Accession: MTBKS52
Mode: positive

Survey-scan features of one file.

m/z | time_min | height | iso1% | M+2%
158.964 | 2.60 | 7.5e1 | - | -
206.042 | 2.60 | 2.5e1 | - | -
186.951 | 2.62 | 2.3e1 | - | -
141.965 | 2.63 | 4.3e1 | - | -
370.990 | 2.64 | 5.3e1 | - | -
252.069 | 2.64 | 4.8e1 | - | -
200.139 | 2.64 | 1.6e1 | - | -
155.037 | 2.65 | 6.7e1 | - | -
137.029 | 2.65 | 3.2e1 | - | -
195.121 | 2.66 | 5.2e1 | - | -
217.100 | 2.66 | 4.1e1 | - | -
249.124 | 2.66 | 3.5e1 | - | -
171.065 | 2.66 | 1.5e1 | - | -
391.201 | 2.67 | 2.0e1 | - | -
130.010 | 2.70 | 1.5e1 | - | -
422.137 | 2.71 | 3.8e1 | - | -
102.021 | 2.71 | 1.5e1 | - | -
128.954 | 2.73 | 3.9e1 | - | -
201.124 | 2.73 | 3.1e1 | - | -
132.105 | 2.73 | 2.0e1 | - | -
141.963 | 2.74 | 5.2e1 | - | -
360.196 | 2.74 | 2.2e1 | - | -
130.972 | 2.75 | 5.4e1 | - | -
158.082 | 2.76 | 1.5e1 | - | -
308.080 | 2.77 | 7.0e1 | - | -
157.136 | 2.77 | 1.5e1 | - | -
159.028 | 2.78 | 3.5e1 | - | -
330.981 | 2.78 | 2.1e1 | - | -
158.005 | 2.80 | 3.2e1 | - | -
111.028 | 2.83 | 1.8e1 | - | -
275.007 | 2.84 | 1.7e1 | - | -
111.024 | 2.87 | 1.6e1 | - | -
158.963 | 2.89 | 7.8e1 | - | -
347.181 | 2.89 | 2.0e1 | - | -
335.098 | 2.93 | 5.3e1 | 18 | -
243.129 | 2.93 | 7.5e1 | - | -
141.959 | 2.93 | 3.9e1 | - | -
135.103 | 2.93 | 3.7e1 | - | -
168.067 | 2.94 | 2.6e1 | - | -
332.209 | 2.96 | 2.8e1 | - | -
235.060 | 2.99 | 2.3e1 | - | -
141.963 | 3.00 | 5.0e1 | - | -
130.968 | 3.02 | 5.3e1 | - | -
186.958 | 3.03 | 2.4e1 | - | -
314.084 | 3.03 | 2.2e1 | - | -
158.963 | 3.04 | 8.2e1 | - | -
128.956 | 3.04 | 4.6e1 | - | -
197.995 | 3.07 | 2.6e1 | - | -
450.129 | 3.08 | 3.5e1 | - | -
757.120 | 3.08 | 2.7e1 | - | -
758.150 | 3.08 | 1.6e1 | - | -
253.113 | 3.09 | 6.5e1 | - | -
113.969 | 3.09 | 6.4e1 | - | -
111.027 | 3.09 | 2.7e1 | - | -
186.959 | 3.18 | 3.0e1 | - | -
223.102 | 3.19 | 4.7e1 | - | -
111.021 | 3.19 | 2.3e1 | - | -
192.067 | 3.19 | 1.8e1 | - | -
146.064 | 3.20 | 4.2e1 | - | -
420.123 | 3.22 | 2.7e1 | - | -
484.013 | 3.22 | 2.6e1 | - | -
102.018 | 3.22 | 1.7e1 | - | -
302.116 | 3.24 | 2.9e1 | - | -
111.990 | 3.26 | 1.6e1 | - | -
494.139 | 3.29 | 7.3e1 | - | -
145.938 | 3.30 | 1.7e1 | - | -
374.220 | 3.31 | 4.3e1 | - | -
419.093 | 3.31 | 3.1e1 | - | -
111.022 | 3.32 | 2.4e1 | - | -
111.026 | 3.33 | 2.4e1 | - | -
130.975 | 3.34 | 5.1e1 | - | -
227.161 | 3.35 | 3.1e1 | - | -
222.116 | 3.35 | 2.8e1 | - | -
524.712 | 3.38 | 3.4e1 | - | -
743.146 | 3.38 | 2.1e1 | - | -
114.094 | 3.39 | 1.9e1 | - | -
551.886 | 3.40 | 4.2e1 | - | -
128.958 | 3.40 | 3.8e1 | - | -
147.046 | 3.42 | 7.1e1 | - | -
788.172 | 3.47 | 3.7e1 | - | -
158.006 | 3.47 | 3.2e1 | - | -
197.081 | 3.48 | 3.3e1 | - | -
583.127 | 3.49 | 5.7e1 | - | -
611.123 | 3.50 | 7.7e1 | - | -
130.972 | 3.50 | 5.2e1 | 8 | -
186.957 | 3.53 | 2.9e1 | - | -
111.988 | 3.53 | 2.0e1 | - | -
595.254 | 3.54 | 3.0e1 | - | -
342.166 | 3.54 | 2.1e1 | - | -
457.088 | 3.55 | 7.0e1 | - | -
127.078 | 3.55 | 3.9e1 | - | -
233.977 | 3.56 | 1.9e1 | - | -
128.954 | 3.57 | 3.8e1 | - | -
295.117 | 3.58 | 5.5e1 | - | -
681.033 | 3.59 | 3.3e1 | - | -
111.022 | 3.59 | 2.7e1 | - | -
597.102 | 3.59 | 2.4e1 | - | -
579.094 | 3.60 | 8.2e1 | - | -
603.095 | 3.60 | 5.2e1 | - | -
634.023 | 3.60 | 4.9e1 | - | -
1214.113 | 3.60 | 4.6e1 | - | -
608.568 | 3.60 | 3.7e1 | 54 | -
1217.130 | 3.60 | 1.5e1 | - | -
495.271 | 3.61 | 7.9e1 | - | -
603.080 | 3.61 | 3.4e1 | - | -
724.018 | 3.61 | 3.0e1 | - | -
619.067 | 3.61 | 2.8e1 | - | -
585.148 | 3.62 | 2.6e1 | - | -
186.960 | 3.63 | 3.1e1 | - | -
130.163 | 3.63 | 2.1e1 | - | -
349.243 | 3.64 | 4.7e1 | 32 | -
158.005 | 3.64 | 3.2e1 | - | -
757.153 | 3.64 | 1.9e1 | - | -
368.099 | 3.64 | 1.6e1 | - | -
141.961 | 3.65 | 3.2e1 | - | -
467.096 | 3.67 | 1.9e1 | - | -
262.110 | 3.67 | 1.6e1 | - | -
452.142 | 3.68 | 6.7e1 | - | -
212.162 | 3.68 | 1.7e1 | - | -
102.021 | 3.68 | 1.5e1 | - | -
147.048 | 3.70 | 3.1e1 | - | -
130.971 | 3.70 | 5.5e1 | - | -
437.184 | 3.72 | 7.7e1 | - | -
158.964 | 3.75 | 8.1e1 | - | -
128.956 | 3.75 | 4.7e1 | - | -
158.004 | 3.75 | 3.0e1 | - | -
154.988 | 3.76 | 1.5e1 | - | -
743.144 | 3.78 | 4.7e1 | - | -
603.092 | 3.80 | 7.1e1 | - | -
360.199 | 3.80 | 1.9e1 | - | -
724.004 | 3.80 | 1.7e1 | - | -
1215.118 | 3.81 | 6.0e1 | 46 | -
597.112 | 3.81 | 4.9e1 | - | -
681.031 | 3.81 | 3.4e1 | - | -
338.533 | 3.81 | 3.1e1 | - | -
177.060 | 3.81 | 2.6e1 | - | -
757.158 | 3.81 | 2.0e1 | - | -
406.147 | 3.81 | 8.3e1 | - | -
680.019 | 3.81 | 4.7e1 | - | -
619.070 | 3.81 | 2.2e1 | - | -
473.229 | 3.83 | 3.2e1 | - | -
128.954 | 3.83 | 3.1e1 | - | -
728.167 | 3.84 | 5.4e1 | - | -
634.024 | 3.85 | 6.9e1 | - | -
1216.094 | 3.85 | 2.2e1 | - | -
608.068 | 3.86 | 7.0e1 | - | -
1741.283 | 3.86 | 4.3e1 | - | -
597.098 | 3.86 | 3.7e1 | - | -
607.561 | 3.86 | 3.1e1 | - | -
636.027 | 3.86 | 2.3e1 | - | -
186.960 | 3.86 | 1.9e1 | - | -
600.065 | 3.87 | 4.5e1 | - | -
619.050 | 3.87 | 4.3e1 | - | -
189.128 | 3.87 | 1.9e1 | - | -
618.027 | 3.88 | 4.5e1 | - | -
549.129 | 3.88 | 3.0e1 | - | -
1200.125 | 3.88 | 1.9e1 | - | -
587.101 | 3.90 | 7.0e1 | - | -
723.041 | 3.91 | 6.1e1 | - | -
385.112 | 3.91 | 5.7e1 | - | -
227.167 | 3.91 | 2.2e1 | - | -
664.034 | 3.92 | 7.6e1 | - | -
151.113 | 3.92 | 2.6e1 | - | -
666.037 | 3.92 | 2.8e1 | - | -
1052.210 | 3.92 | 2.0e1 | - | -
643.114 | 3.93 | 7.9e1 | - | -
635.091 | 3.93 | 2.5e1 | - | -
628.120 | 3.93 | 1.6e1 | - | -
727.122 | 3.93 | 1.6e1 | - | -
787.150 | 3.95 | 2.2e1 | - | -
641.224 | 3.97 | 2.9e1 | - | -
461.231 | 3.97 | 1.7e1 | - | -
640.241 | 3.97 | 3.9e1 | - | -
365.123 | 3.97 | 2.6e1 | - | -
177.055 | 3.97 | 2.0e1 | - | -
557.220 | 3.98 | 3.8e1 | - | -
158.006 | 3.99 | 3.1e1 | - | -
147.045 | 3.99 | 2.6e1 | - | -
102.022 | 4.00 | 2.3e1 | - | -
154.985 | 4.00 | 1.8e1 | - | -
113.969 | 4.01 | 5.6e1 | - | -
141.965 | 4.01 | 3.2e1 | - | -
186.956 | 4.01 | 2.7e1 | - | -
406.161 | 4.01 | 2.6e1 | - | -
644.237 | 4.01 | 2.3e1 | - | -
209.152 | 4.02 | 6.4e1 | - | -
191.141 | 4.03 | 4.5e1 | - | -
403.240 | 4.04 | 1.9e1 | - | -
330.537 | 4.05 | 2.9e1 | - | -
569.281 | 4.05 | 2.6e1 | - | -
1129.224 | 4.06 | 7.9e1 | - | -
1182.130 | 4.06 | 6.9e1 | 91 | -
619.026 | 4.06 | 4.9e1 | - | -
664.031 | 4.06 | 4.8e1 | - | -
603.076 | 4.06 | 4.5e1 | - | -
1693.298 | 4.06 | 4.3e1 | - | -
659.047 | 4.06 | 2.1e1 | - | -
587.101 | 4.07 | 8.1e1 | - | -
102.017 | 4.08 | 1.5e1 | - | -
111.990 | 4.10 | 1.6e1 | - | -
